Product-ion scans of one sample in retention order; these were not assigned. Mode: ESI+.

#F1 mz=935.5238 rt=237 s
(334.1403,100%) (340.2585,32%) (439.3299,30%) (227.1763,30%) (497.2053,21%) (489.3078,20%) (237.0861,18%) (335.1384,17%) (376.2213,14%) (602.3839,11%)
(272.1398,8%) (503.3203,8%) (199.1798,8%) (574.4008,8%) (440.3301,7%) (490.3051,7%) (390.2396,7%) (935.5195,7%) (213.1606,7%) (316.1252,7%)
(146.0623,6%) (411.3367,6%)

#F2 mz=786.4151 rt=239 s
(496.2733,100%) (478.2634,77%) (514.2830,73%) (536.2676,72%) (460.2516,47%) (335.2350,38%) (284.1989,34%) (497.2836,33%) (481.2416,33%) (171.1121,27%)
(479.2670,23%) (515.2871,21%) (353.2493,18%) (284.1689,17%) (156.0804,17%) (498.2426,15%) (537.2631,15%) (285.1251,14%) (285.1840,14%) (348.1869,13%)
(538.2749,13%) (336.2518,13%)

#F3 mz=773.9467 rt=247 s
(462.2659,100%) (480.2759,44%) (463.2686,30%) (498.2864,29%) (337.2512,16%) (481.2796,14%) (516.2979,11%) (499.2913,9%) (464.2660,8%) (338.2540,4%)

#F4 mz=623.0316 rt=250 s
(540.0055,100%) (623.0316,99%) (477.9887,38%) (558.0159,34%) (475.9926,21%) (393.9693,21%) (455.9864,19%) (413.9769,15%) (415.9716,14%) (541.0075,11%)
(331.9528,10%) (351.9581,8%) (457.9818,7%) (289.9416,6%) (478.9801,5%) (353.9530,4%) (291.9374,4%) (269.9357,4%) (395.9650,4%) (290.9272,4%)

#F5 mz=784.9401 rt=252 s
(462.2657,100%) (538.2808,92%) (480.2767,39%) (539.2828,30%) (463.2701,27%) (498.2864,21%) (520.2707,19%) (337.2543,18%) (481.2805,13%) (502.2609,10%)
(464.2701,10%) (540.2809,8%) (521.2753,8%) (516.3014,7%) (413.2672,7%) (499.2958,6%) (484.2506,5%)

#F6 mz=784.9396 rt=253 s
(462.2661,100%) (538.2803,97%) (480.2790,36%) (539.2826,29%) (463.2703,26%) (520.2708,24%) (498.2880,18%) (337.2535,18%) (540.2861,13%) (502.2634,11%)
(464.2684,11%) (481.2784,9%) (521.2704,9%) (413.2673,8%) (516.3027,7%) (499.2852,6%) (338.2544,5%)

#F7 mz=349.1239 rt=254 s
(349.1246,100%) (291.0848,10%) (179.1837,5%) (109.1142,5%) (253.1978,4%) (331.2251,4%) (130.0585,4%) (143.0929,3%) (247.0572,3%) (107.0558,3%)
(178.0340,3%) (186.1212,3%) (136.0542,3%) (154.1204,3%) (187.1498,3%) (154.0789,3%) (258.1085,3%)

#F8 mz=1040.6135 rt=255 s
(462.2677,100%) (538.2785,100%) (480.2769,93%) (498.2870,87%) (516.2968,67%) (1031.5974,57%) (463.2681,32%) (499.2910,30%) (1032.5980,29%) (539.2825,28%)
(481.2751,23%) (517.3005,14%) (500.2843,14%) (533.3279,13%) (1033.5969,11%) (518.3049,11%) (464.2670,10%) (540.2745,9%) (464.2480,9%) (337.2533,8%)
(482.2697,8%) (516.2169,8%)

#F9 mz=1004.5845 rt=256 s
(403.1967,100%) (340.2571,48%) (227.1755,36%) (284.1395,34%) (566.2595,33%) (439.3231,29%) (489.3089,27%) (404.2029,26%) (602.3918,21%) (376.2213,17%)
(462.2678,16%) (256.1447,12%) (306.1436,12%) (567.2599,11%) (440.3325,10%) (285.1435,10%) (503.3268,10%) (574.3950,9%) (341.2600,9%) (411.3345,9%)
(390.2384,9%) (603.3986,8%)

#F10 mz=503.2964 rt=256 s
(227.1757,100%) (199.1816,73%) (159.0923,62%) (284.1365,51%) (464.2824,42%) (340.2569,35%) (256.1412,34%) (339.2634,27%) (136.0784,25%) (213.1601,25%)
(126.0228,23%) (465.2786,20%) (289.1227,18%) (376.2197,17%) (130.0667,16%) (403.2012,16%) (215.1823,15%) (211.1448,15%) (321.2554,15%) (337.2517,14%)
(201.1637,14%) (160.0974,13%)

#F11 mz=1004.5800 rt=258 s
(480.2779,100%) (462.2658,49%) (498.2857,38%) (481.2824,25%) (520.2622,16%) (499.2909,14%) (463.2715,14%) (337.2513,11%) (126.0262,9%) (516.2952,9%)
(482.2693,8%) (403.1964,7%) (500.2881,7%) (521.2653,6%) (355.2646,6%) (464.2695,5%) (996.5768,4%)

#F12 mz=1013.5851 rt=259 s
(462.2666,100%) (480.2763,55%) (464.2781,37%) (498.2865,28%) (463.2697,28%) (481.2815,17%) (337.2503,14%) (520.2725,10%) (482.2857,10%) (465.2855,8%)
(499.2905,8%) (516.2990,7%)

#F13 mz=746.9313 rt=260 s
(464.2811,100%) (480.2758,46%) (465.2850,29%) (481.2796,15%) (482.2857,15%) (462.2670,15%) (498.2868,15%) (466.2820,9%) (126.0239,7%) (355.2641,5%)
(339.2697,5%) (337.2527,4%) (483.2974,4%)

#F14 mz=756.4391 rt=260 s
(464.2807,100%) (462.2657,47%) (480.2772,28%) (465.2866,27%) (498.2844,15%) (482.2931,14%) (463.2714,14%) (520.2701,14%) (337.2548,11%) (481.2813,10%)
(522.2905,7%) (466.2841,7%) (126.0222,6%) (483.2967,5%) (486.2653,5%) (339.2653,5%) (499.2968,5%) (504.2754,4%)

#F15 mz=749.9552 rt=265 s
(464.2806,100%) (465.2839,29%) (482.2932,11%) (466.2831,9%)

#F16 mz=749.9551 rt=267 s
(464.2808,100%) (465.2852,32%) (482.2910,11%) (466.2833,8%) (339.2665,4%)

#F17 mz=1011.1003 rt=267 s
(464.2816,100%) (522.2845,76%) (482.2911,39%) (465.2837,27%) (523.2891,22%) (500.3011,15%) (462.2678,11%) (483.2935,11%) (504.2764,9%) (466.2851,9%)
(498.2875,9%) (999.6113,8%) (524.2852,7%) (480.2732,7%) (516.2967,5%) (1000.6025,5%) (501.3074,5%) (486.2647,4%) (484.2914,4%)

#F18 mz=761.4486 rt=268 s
(464.2813,100%) (522.2836,57%) (465.2863,36%) (504.2723,28%) (486.2624,24%) (523.2865,16%) (482.2922,12%) (466.2821,11%) (505.2763,8%) (487.2681,7%)
(462.2662,5%) (524.2889,5%) (339.2693,4%) (483.2958,4%)

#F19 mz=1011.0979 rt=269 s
(464.2814,100%) (522.2862,86%) (482.2922,40%) (465.2856,28%) (523.2886,28%) (500.3016,15%) (483.2951,12%) (462.2662,10%) (504.2745,9%) (999.6053,8%)
(466.2749,7%) (524.2888,7%) (498.2898,7%) (480.2780,6%) (1000.6092,6%) (501.3008,5%)

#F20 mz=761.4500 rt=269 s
(464.2818,100%) (522.2849,53%) (465.2833,30%) (504.2762,27%) (486.2645,22%) (523.2884,15%) (482.2914,13%) (466.2820,9%) (505.2817,8%) (524.2903,5%)
(487.2666,5%)

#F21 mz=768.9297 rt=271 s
(464.2824,100%) (465.2893,35%) (522.2814,16%) (466.2857,10%) (504.2748,8%) (482.2977,7%) (502.2265,6%) (523.2985,5%) (339.2728,5%) (502.1816,4%)
(486.2571,4%)

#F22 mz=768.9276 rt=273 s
(464.2818,100%) (465.2828,27%) (522.2839,21%) (466.2871,12%) (502.2286,10%) (486.2612,9%) (482.2958,9%) (504.2675,7%) (523.2812,6%) (339.2658,5%)
(483.3005,4%) (208.0639,4%)

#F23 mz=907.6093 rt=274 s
(354.2766,100%) (372.2878,69%) (464.2814,50%) (408.3106,31%) (355.2782,29%) (337.2530,27%) (390.2969,19%) (373.2888,19%) (465.2901,15%) (409.3167,10%)
(338.2546,9%) (319.2404,7%) (391.2996,6%) (466.2801,6%) (482.2789,6%)

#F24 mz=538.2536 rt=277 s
(538.2517,100%) (520.2404,21%) (521.2499,10%) (502.2231,10%) (184.0742,10%) (520.1723,4%) (504.2442,4%) (395.2441,4%) (148.0120,4%) (141.0016,4%)
(339.2704,3%) (229.1161,3%) (186.0775,3%) (254.1360,3%) (511.2588,3%) (399.2981,3%) (104.1130,3%) (211.1569,3%) (126.0215,2%) (385.2644,2%)
(503.2262,2%) (523.2372,2%)

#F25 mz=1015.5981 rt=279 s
(464.2811,100%) (465.2845,31%) (522.2855,26%) (482.2951,17%) (462.2672,16%) (523.2890,11%) (504.2746,8%) (466.2817,8%) (480.2790,7%) (486.2578,6%)
(483.2947,6%) (524.2866,5%) (463.2680,5%)

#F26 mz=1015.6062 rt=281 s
(464.2810,100%) (465.2847,44%) (482.2931,40%) (522.2852,27%) (500.3029,18%) (466.2840,17%) (483.2945,16%) (462.2633,11%) (498.2861,11%) (480.2777,9%)
(523.2872,8%) (516.2954,8%) (999.6001,7%) (501.3104,6%) (463.2682,6%) (484.2908,5%) (524.2881,5%) (467.2844,4%)

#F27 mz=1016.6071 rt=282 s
(464.2818,100%) (482.2923,53%) (465.2821,31%) (500.3023,22%) (522.2875,20%) (483.2946,15%) (466.2799,13%) (501.3046,9%) (480.2754,9%) (462.2728,9%)
(498.2914,8%) (999.5911,6%) (484.2920,5%) (516.2960,4%)

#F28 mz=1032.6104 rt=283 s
(464.2811,100%) (465.2847,28%) (482.2914,19%) (417.3340,12%) (466.2837,9%) (399.3237,8%) (500.3011,6%) (483.2958,6%)

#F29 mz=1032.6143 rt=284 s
(464.2803,100%) (465.2834,31%) (482.2921,21%) (417.3347,17%) (399.3249,8%) (466.2814,8%) (483.2941,6%) (500.3029,5%) (418.3392,4%)

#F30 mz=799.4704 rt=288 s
(417.3349,100%) (399.3253,47%) (418.3395,28%) (497.2918,25%) (400.3292,13%) (498.2922,10%) (479.2811,9%) (435.3495,6%) (419.3423,6%) (533.3127,4%)

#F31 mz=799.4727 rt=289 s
(417.3359,100%) (399.3244,55%) (418.3369,38%) (497.2950,29%) (400.3232,16%) (498.2932,9%) (464.2818,9%) (435.3435,8%) (479.2758,7%) (419.3343,7%)
(475.3402,6%) (381.3077,6%) (476.2828,4%) (480.2786,4%)

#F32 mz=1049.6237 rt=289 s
(464.2797,100%) (482.2954,70%) (417.3305,49%) (500.3022,42%) (498.2964,30%) (522.2913,28%) (497.2899,24%) (462.2625,23%) (483.2960,22%) (465.2807,22%)
(470.3784,20%) (516.2936,20%) (480.2855,17%) (418.3379,15%) (399.3273,13%) (517.3163,12%) (533.3174,11%) (466.2834,11%) (550.3406,10%) (953.6517,10%)
(518.3090,9%) (501.3050,9%)

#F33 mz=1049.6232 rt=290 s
(464.2826,100%) (482.2945,82%) (498.2829,39%) (417.3340,38%) (500.3032,31%) (497.2913,31%) (522.2871,30%) (480.2875,28%) (516.3000,25%) (465.2873,25%)
(475.3351,20%) (470.3692,19%) (483.2877,18%) (462.2776,16%) (517.3258,14%) (501.3062,14%) (550.3519,14%) (418.3412,12%) (504.2809,10%) (349.2541,9%)
(499.2936,9%) (463.2639,9%)

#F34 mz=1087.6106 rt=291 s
(475.3323,100%) (417.3363,43%) (476.3351,37%) (470.3893,35%) (457.3217,33%) (555.2939,28%) (399.3174,19%) (504.3120,17%) (556.3114,17%) (522.2876,15%)
(418.3354,15%) (458.3206,14%) (464.2846,13%) (453.3618,12%) (498.2943,9%) (505.2867,9%) (497.2881,9%) (538.2775,9%) (544.2795,9%) (417.2888,8%)
(471.3965,8%) (435.3558,8%)

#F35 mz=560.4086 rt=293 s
(184.0745,100%) (528.3796,37%) (504.3176,36%) (560.4088,29%) (379.3039,26%) (253.2003,18%) (475.3413,17%) (126.0246,17%) (227.1814,16%) (250.1092,15%)
(529.3840,15%) (173.1221,15%) (157.1048,15%) (476.3506,15%) (474.3519,14%) (492.3604,13%) (477.3480,13%) (505.3307,13%) (380.3035,13%) (215.1755,12%)
(159.1108,12%) (510.3687,11%)

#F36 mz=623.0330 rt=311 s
(540.0060,100%) (623.0320,89%) (477.9902,40%) (558.0167,33%) (393.9704,27%) (475.9957,22%) (455.9879,21%) (413.9737,16%) (415.9742,15%) (331.9527,15%)
(541.0109,14%) (289.9400,8%) (351.9574,8%) (457.9829,7%) (290.9244,7%) (287.9476,6%) (373.9650,6%) (353.9572,6%) (333.9518,6%) (478.9923,6%)
(184.0736,6%) (395.9665,5%)

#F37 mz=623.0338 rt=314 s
(540.0043,100%) (623.0300,98%) (477.9891,43%) (558.0177,37%) (393.9714,28%) (475.9930,21%) (455.9879,21%) (413.9736,19%) (415.9723,13%) (331.9527,11%)
(541.0090,11%) (351.9617,10%) (457.9873,9%) (289.9426,7%) (478.9872,7%) (539.9062,6%) (353.9465,6%) (373.9629,5%) (416.9633,5%) (184.0723,5%)
(559.0263,5%) (395.9614,5%)

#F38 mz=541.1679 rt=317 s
(541.1667,100%) (459.3452,92%) (441.3332,68%) (460.3531,33%) (442.3379,30%) (335.1079,30%) (184.0745,27%) (461.3486,11%) (248.0940,10%) (423.3119,9%)
(538.2531,8%) (193.0472,8%) (201.1606,8%) (460.2796,8%) (459.2566,8%) (317.1051,7%) (126.0209,7%) (504.3184,7%) (241.1942,7%) (213.1575,7%)
(336.1133,6%) (379.3018,6%)

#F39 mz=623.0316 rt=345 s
(623.0316,100%) (540.0046,94%) (477.9875,36%) (558.0167,29%) (455.9840,23%) (393.9694,19%) (475.9935,18%) (413.9771,14%) (415.9740,13%) (541.0033,12%)
(331.9541,11%) (289.9474,8%) (351.9633,8%) (184.0781,8%) (457.9809,7%) (395.9664,6%) (444.3492,6%) (287.9481,6%) (559.0228,5%) (291.9358,5%)
(353.9565,5%) (478.9854,5%)

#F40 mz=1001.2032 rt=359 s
(349.0569,100%) (482.3600,81%) (104.1096,39%) (184.0734,38%) (518.3192,34%) (504.3375,31%) (522.3580,24%) (544.3389,20%) (496.3320,18%) (483.3597,13%)
(350.0653,13%) (459.2412,12%) (523.3574,11%) (505.3331,10%) (519.3221,8%) (497.3333,8%) (445.2763,7%) (999.6638,6%) (313.2736,5%) (460.2479,4%)
(367.0513,4%)

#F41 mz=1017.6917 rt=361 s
(522.3545,100%) (496.3385,97%) (184.0727,54%) (523.3584,30%) (104.1087,29%) (497.3404,23%) (1017.6915,11%) (544.3404,9%) (504.3474,8%) (524.3616,6%)
(478.3279,5%) (498.3533,4%) (482.3642,4%)

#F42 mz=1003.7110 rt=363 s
(482.3595,100%) (522.3540,43%) (104.1089,32%) (184.0743,27%) (483.3622,19%) (523.3586,11%) (544.3340,11%) (504.3363,8%) (349.0553,6%) (484.3615,6%)
(496.3240,5%) (485.2626,5%) (510.3578,4%) (545.3389,4%) (445.2675,4%)

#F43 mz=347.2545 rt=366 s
(347.2541,100%) (179.1428,5%) (328.0839,4%) (184.0730,4%) (302.2509,4%) (345.2242,4%) (302.2288,3%) (303.2466,3%) (304.2738,2%) (191.0350,2%)
(162.0865,2%) (304.2484,2%) (234.0421,2%) (193.1585,2%) (109.0389,2%) (152.1046,2%) (222.1884,2%) (252.0436,2%) (230.0900,2%) (227.1072,2%)
(162.1525,2%) (235.2141,2%)

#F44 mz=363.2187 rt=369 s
(105.0010,100%) (155.0749,17%) (361.2268,15%) (95.0556,9%) (168.0907,9%) (177.0216,9%) (185.1331,8%) (104.1122,7%) (143.0844,7%) (171.1221,7%)
(130.0649,7%) (361.1664,7%) (105.0707,7%) (282.1908,7%) (195.0144,6%) (117.0726,6%) (157.1039,6%) (106.0378,6%) (348.3141,6%) (347.2613,5%)
(119.0929,5%) (111.0307,5%)

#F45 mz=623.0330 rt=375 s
(540.0071,100%) (623.0315,87%) (477.9895,35%) (558.0167,28%) (475.9943,20%) (455.9851,20%) (393.9695,18%) (184.0740,14%) (413.9770,14%) (541.0065,12%)
(331.9525,11%) (415.9766,10%) (289.9474,8%) (457.9857,8%) (351.9605,7%) (494.0070,5%) (478.9815,4%) (309.9529,4%) (353.9589,4%) (291.9359,4%)

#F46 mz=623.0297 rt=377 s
(623.0282,100%) (540.0074,93%) (477.9891,43%) (558.0172,40%) (393.9679,27%) (455.9876,22%) (475.9886,21%) (184.0741,20%) (415.9706,17%) (541.0045,12%)
(331.9521,12%) (351.9599,11%) (413.9765,10%) (335.1335,7%) (287.9507,7%) (478.9956,7%) (352.9392,6%) (291.9376,6%) (311.9471,6%) (373.9606,6%)
(289.9464,6%) (329.9600,5%)

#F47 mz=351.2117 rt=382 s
(184.0722,100%) (349.2740,100%) (114.0706,92%) (351.2117,89%) (139.0735,87%) (322.3185,85%) (349.1679,67%) (140.0628,58%) (227.2034,55%) (95.0834,49%)
(126.0918,47%) (290.2171,47%) (210.2164,43%) (223.2011,43%) (349.2370,43%) (99.0196,43%) (167.0466,40%) (218.1115,37%) (189.1726,35%) (141.0646,35%)
(107.0887,34%) (140.0813,34%)

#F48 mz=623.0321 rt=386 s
(540.0063,100%) (623.0327,89%) (477.9844,43%) (558.0182,34%) (475.9924,26%) (393.9720,23%) (455.9859,21%) (415.9693,18%) (331.9527,16%) (413.9731,15%)
(541.0079,12%) (351.9616,11%) (289.9433,9%) (165.0938,8%) (457.9843,7%) (353.9554,7%) (311.9447,7%) (204.9732,7%) (287.9488,6%) (184.0761,6%)
(292.9255,6%) (478.9913,6%)

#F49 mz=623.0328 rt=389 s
(540.0060,100%) (623.0315,93%) (477.9890,32%) (558.0190,28%) (393.9667,21%) (475.9977,21%) (455.9875,17%) (413.9760,15%) (415.9771,14%) (165.0891,11%)
(331.9516,11%) (184.0777,10%) (283.0170,10%) (541.0015,10%) (351.9620,10%) (457.9868,8%) (325.2344,8%) (289.9440,7%) (323.2175,7%) (559.0190,6%)
(290.9314,6%) (204.9729,5%)

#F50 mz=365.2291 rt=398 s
(365.2273,100%) (262.2145,44%) (363.2198,36%) (363.2888,31%) (363.2540,29%) (346.2791,26%) (261.1871,19%) (263.2203,18%) (185.1367,18%) (192.1825,18%)
(140.0812,17%) (294.3113,16%) (165.1237,16%) (210.0816,15%) (210.1314,14%) (163.1394,14%) (251.1219,14%) (337.3393,14%) (363.1840,14%) (228.9928,14%)
(247.0474,14%)

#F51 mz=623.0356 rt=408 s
(540.0035,100%) (623.0305,86%) (477.9879,36%) (558.0172,32%) (393.9714,25%) (475.9993,20%) (455.9891,18%) (415.9689,15%) (413.9738,12%) (541.0107,10%)
(331.9570,9%) (351.9621,8%) (457.9907,7%) (165.0911,7%) (353.9548,6%) (290.9280,5%) (391.9817,5%) (395.9681,5%) (309.9454,4%) (289.9452,4%)
(394.9688,4%) (478.9837,4%)

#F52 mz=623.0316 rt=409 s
(540.0058,100%) (623.0325,98%) (477.9870,38%) (558.0151,29%) (393.9696,23%) (475.9926,20%) (413.9743,18%) (415.9742,17%) (455.9880,17%) (331.9553,11%)
(184.0756,10%) (351.9571,10%) (165.0904,8%) (289.9381,8%) (541.0052,7%) (395.9674,7%) (457.9796,6%) (559.0215,6%) (269.9384,5%) (373.9664,4%)
(353.9461,4%) (287.9425,4%)

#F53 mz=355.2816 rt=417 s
(355.2791,100%) (184.0711,14%) (119.0896,10%) (101.0412,9%) (189.0131,9%) (271.0961,9%) (96.9886,7%) (106.0944,6%) (137.1401,6%) (133.0708,5%)
(133.0995,5%) (131.0442,5%) (243.1731,5%) (205.1964,5%) (248.1499,5%)

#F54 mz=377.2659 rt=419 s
(184.0735,100%) (377.2686,22%) (125.0032,11%) (375.2917,7%) (185.0772,6%) (375.2463,6%) (287.2391,6%) (247.2065,6%) (374.3151,5%) (137.0966,5%)
(136.0675,5%) (198.1482,4%) (121.0675,4%) (119.0682,4%) (164.1067,4%)

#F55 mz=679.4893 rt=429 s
(353.2645,100%) (349.2090,68%) (184.0734,31%) (350.2172,21%) (349.2717,18%) (354.2712,17%) (351.2318,12%) (373.2064,12%) (185.0790,6%) (677.4699,5%)
(349.0573,5%) (350.2806,5%) (367.1705,4%)

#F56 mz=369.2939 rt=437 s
(369.2951,100%) (159.1188,17%) (184.0720,15%) (189.1649,11%) (107.0781,9%) (149.1294,8%) (121.1047,8%) (161.1364,8%) (119.0894,8%) (111.1148,8%)
(95.0891,7%) (367.2299,7%) (215.1892,7%) (243.2177,6%) (335.2891,6%) (265.2448,6%) (120.0918,5%) (137.1354,5%) (367.3174,5%) (145.1105,5%)
(151.1072,5%) (235.1791,5%)

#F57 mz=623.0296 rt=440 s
(623.0312,100%) (540.0068,88%) (477.9910,37%) (558.0171,28%) (393.9700,25%) (455.9884,24%) (413.9764,17%) (475.9948,17%) (415.9672,14%) (351.9620,12%)
(541.0052,11%) (457.9877,9%) (289.9387,9%) (331.9503,8%) (290.9292,7%) (287.9488,6%) (353.9530,6%) (416.9577,5%) (309.9529,5%) (349.9651,5%)
(285.9551,5%) (204.9740,5%)

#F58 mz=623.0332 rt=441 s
(623.0332,100%) (540.0054,99%) (477.9877,41%) (558.0204,31%) (393.9680,25%) (475.9956,23%) (455.9862,20%) (331.9537,17%) (415.9730,13%) (413.9793,13%)
(541.0088,11%) (457.9850,9%) (494.0068,7%) (353.9576,7%) (395.9707,7%) (289.9464,6%) (351.9643,6%) (416.9694,6%) (311.9507,6%) (248.9834,6%)
(394.9801,6%) (267.9386,6%)

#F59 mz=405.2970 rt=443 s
(184.0715,100%) (405.2980,47%) (264.2639,47%) (265.2653,16%) (125.0001,9%) (403.3099,9%) (171.1320,9%) (265.2900,8%) (109.0648,8%) (402.4034,7%)
(163.1170,6%) (251.0284,6%) (95.0835,6%) (151.1544,6%) (107.0751,5%) (403.2155,5%) (105.0782,5%) (253.1926,5%) (367.3274,5%) (403.4186,5%)
(101.0565,5%) (251.1604,5%)

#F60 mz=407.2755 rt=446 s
(184.0728,100%) (407.2794,44%) (264.2637,39%) (405.2926,20%) (120.0838,11%) (265.2704,8%) (121.0848,6%) (185.0805,6%) (155.0128,6%) (167.0890,6%)
(98.9809,5%) (133.9844,5%) (266.2571,4%) (124.9972,4%) (166.0797,4%) (209.1595,4%)

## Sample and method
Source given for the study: animalia
Instrument: maXis
Preparation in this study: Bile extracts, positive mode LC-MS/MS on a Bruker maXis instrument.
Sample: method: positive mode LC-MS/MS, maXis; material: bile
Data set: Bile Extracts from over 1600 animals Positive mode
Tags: Bile Acids, Animals, Bile Salts
